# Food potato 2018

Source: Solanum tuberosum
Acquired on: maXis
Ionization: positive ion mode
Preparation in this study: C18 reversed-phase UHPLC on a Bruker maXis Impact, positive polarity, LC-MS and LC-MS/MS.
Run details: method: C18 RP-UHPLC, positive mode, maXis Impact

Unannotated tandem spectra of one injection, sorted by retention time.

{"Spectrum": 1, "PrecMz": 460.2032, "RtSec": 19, "MZ": [270.9434, 269.9491, 268.9464, 164.9357, 147.1143, 145.0509, 119.0888, 118.0864, 72.0826], "h": [11, 6, 100, 5, 5, 4, 4, 75, 16]}

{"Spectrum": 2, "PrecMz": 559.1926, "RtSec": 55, "MZ": [205.0972, 189.0740, 188.0706, 146.0598], "h": [29, 13, 100, 10]}

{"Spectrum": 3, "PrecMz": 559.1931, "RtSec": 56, "MZ": [206.1004, 205.0971, 189.0736, 188.0704, 146.0599], "h": [4, 28, 13, 100, 11]}

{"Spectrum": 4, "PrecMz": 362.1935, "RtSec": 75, "MZ": [203.1048, 185.0418, 182.0535, 181.0499, 164.0416, 163.0392, 136.0473, 135.0440, 127.0399, 107.0505, 102.0536, 85.0287], "h": [7, 6, 5, 41, 11, 89, 13, 100, 6, 10, 5, 5]}

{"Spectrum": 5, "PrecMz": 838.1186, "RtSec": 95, "MZ": [623.0309, 622.0289, 217.0974, 144.0805], "h": [16, 100, 24, 15]}

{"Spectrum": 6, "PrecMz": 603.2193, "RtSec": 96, "MZ": [218.1005, 217.0974, 145.0825, 144.0806], "h": [10, 74, 10, 100]}

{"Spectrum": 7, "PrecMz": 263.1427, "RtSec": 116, "MZ": [222.1126, 178.0596, 177.0548, 170.0610, 149.0604, 145.0287, 142.0668, 124.0462, 123.0436, 121.0253, 117.0330, 112.1119, 104.0541], "h": [16, 9, 100, 16, 17, 80, 7, 4, 45, 4, 31, 5, 5]}

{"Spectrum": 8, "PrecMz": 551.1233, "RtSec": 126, "MZ": [429.0704, 411.0601, 405.0722, 393.0495, 273.0284, 231.0195, 164.0414, 163.0390, 145.0287, 135.0441], "h": [17, 11, 6, 7, 5, 6, 12, 100, 7, 6]}

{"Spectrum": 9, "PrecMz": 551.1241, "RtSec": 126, "MZ": [429.0698, 411.0597, 393.0515, 273.0286, 164.0430, 163.0391, 145.0266, 135.0435], "h": [15, 13, 5, 5, 8, 100, 8, 6]}

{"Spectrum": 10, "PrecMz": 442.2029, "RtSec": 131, "MZ": [368.2717, 367.2703, 294.0602, 293.1873, 273.0296, 257.1409, 255.0107, 250.0730, 237.0088, 223.1167, 222.1135, 220.0972, 164.0425, 163.0396, 162.0540, 145.0285, 135.0454, 129.1395, 123.0425, 120.0466], "h": [8, 19, 30, 15, 15, 6, 7, 10, 6, 6, 38, 7, 19, 100, 13, 12, 16, 13, 18, 8]}

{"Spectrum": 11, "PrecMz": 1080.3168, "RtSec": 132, "MZ": [747.1439, 377.0849, 356.1076, 355.1029, 164.0424, 163.0388], "h": [5, 36, 8, 38, 9, 100]}

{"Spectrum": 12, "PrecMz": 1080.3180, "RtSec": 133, "MZ": [378.0882, 377.0854, 356.1089, 355.1027, 164.0421, 163.0386], "h": [4, 47, 6, 35, 10, 100]}
